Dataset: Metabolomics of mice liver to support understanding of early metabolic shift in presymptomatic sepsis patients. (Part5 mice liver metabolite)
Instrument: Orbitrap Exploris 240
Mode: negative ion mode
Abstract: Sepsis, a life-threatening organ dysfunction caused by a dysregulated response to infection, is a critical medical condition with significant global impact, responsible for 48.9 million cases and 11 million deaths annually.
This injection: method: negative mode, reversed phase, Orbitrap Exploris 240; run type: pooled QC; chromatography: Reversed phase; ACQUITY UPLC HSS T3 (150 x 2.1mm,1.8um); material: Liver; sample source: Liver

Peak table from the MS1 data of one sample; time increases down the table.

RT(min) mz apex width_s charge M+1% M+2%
6.47 314.208 7.7e4 3 - - -
6.47 366.180 5.4e4 3 - - -
6.47 562.290 4.2e4 3 - - -
6.48 388.094 2.7e5 3 1 17 -
6.48 125.873 2.6e5 25 - - -
6.48 378.065 1.9e5 2 - - -
6.48 348.160 6.9e4 3 - - -
6.48 269.975 4.9e4 3 - - -
6.48 504.211 4.5e4 3 1 43 -
6.48 702.368 4.2e4 3 - - -
6.49 357.214 2.0e5 3 - - -
6.49 332.165 9.4e4 3 - - -
6.49 375.171 9.4e4 3 - - -
6.50 504.260 1.5e5 3 1 27 -
6.50 398.018 1.2e5 3 - - -
6.50 385.993 9.5e4 3 - - -
6.50 468.283 5.6e4 3 - - -
6.51 375.121 2.8e5 3 - - -
6.51 531.279 1.5e5 3 - - -
6.51 754.448 1.4e5 3 - - -
6.51 271.166 9.2e4 4 - - -
6.51 793.436 6.2e4 3 - - -
6.52 626.389 2.7e5 3 1 35 -
6.52 388.005 2.4e5 3 - - -
6.52 377.133 2.2e5 3 - - -
6.52 544.299 1.8e5 2 - - -
6.52 390.002 1.7e5 2 - - -
6.52 499.239 1.5e5 5 1 20 -
6.52 307.130 1.2e5 3 - - -
6.52 399.115 8.1e4 3 - - -
6.52 318.110 7.9e4 3 - - -
6.52 421.223 7.7e4 5 - - -
6.52 362.057 6.2e4 3 - - -
6.52 257.049 5.8e4 3 - - -
6.52 390.170 5.1e4 3 - - -
6.52 396.038 4.7e4 3 - - -
6.52 102.934 4.6e4 8 - - -
6.52 431.053 4.6e4 3 - - -
6.53 363.065 1.9e5 3 - - -
6.53 331.128 1.5e5 3 - - -
6.53 341.968 1.2e5 3 - - -
6.53 389.012 1.0e5 3 - - -
6.53 365.065 9.1e4 3 - - -
6.53 279.968 9.0e4 3 - - -
6.53 331.939 8.9e4 3 - - -
6.53 353.036 8.7e4 3 - - -
6.53 440.035 7.5e4 3 - - -
6.53 364.188 6.7e4 3 - - -
6.53 710.378 6.5e4 3 - - -
6.53 865.912 5.9e4 3 2 138 -
6.53 321.911 5.7e4 3 - - -
6.53 478.181 4.8e4 3 - - -
6.53 448.241 4.6e4 4 - - -
6.53 348.118 4.4e4 3 - - -
6.53 355.033 4.4e4 3 - - -
6.53 867.452 4.1e4 3 - - -
6.54 358.198 2.1e5 3 - - -
6.54 489.236 1.8e5 3 - - -
6.54 188.093 7.8e4 3 - - -
6.54 786.400 5.1e4 3 - - -
6.54 137.024 4.0e4 3 - - -
6.55 419.197 2.4e5 3 - - -
6.55 385.246 1.8e5 5 1 21 -
6.55 780.918 1.1e5 3 2 89 -
6.55 535.203 5.8e4 3 - - -
6.57 779.890 9.4e4 3 - - -
6.57 600.288 5.8e4 3 - - -
6.57 645.347 4.9e4 3 - - -
6.58 330.204 2.2e5 3 - - -
6.58 599.198 1.9e5 2 - - -
6.58 710.335 1.6e5 3 - - -
6.58 632.318 1.4e5 3 - - -
6.58 514.300 1.2e5 3 - - -
6.58 444.196 1.1e5 3 - - -
6.58 659.338 8.7e4 3 - - -
6.58 642.347 8.2e4 3 - - -
6.58 521.182 8.2e4 3 - - -
6.58 544.188 7.1e4 2 - - -
6.58 447.074 5.7e4 3 - - -
6.59 316.188 1.7e5 3 - - -
6.59 931.454 1.6e5 3 - - -
6.59 472.058 7.2e4 3 - - -
6.59 571.315 7.1e4 4 - - -
6.59 334.177 6.6e4 4 - - -
6.60 368.036 2.8e5 3 1 34 60
6.60 357.164 2.4e5 3 1 17 -
6.60 343.096 2.1e5 3 - - -
6.60 311.159 1.6e5 3 - - -
6.60 414.186 1.4e5 3 1 20 -
6.60 342.088 1.3e5 3 - - -
6.60 333.068 1.2e5 3 - - -
6.60 386.099 1.0e5 3 - - -
6.60 345.097 9.6e4 3 - - -
6.60 401.071 8.8e4 3 1 39 -
6.60 379.146 8.2e4 3 - - -
6.60 384.099 8.1e4 3 - - -
6.60 458.212 6.5e4 4 - - -
6.60 411.084 6.4e4 3 - - -
6.60 279.148 6.1e4 3 - - -
6.60 489.027 5.4e4 3 - - -
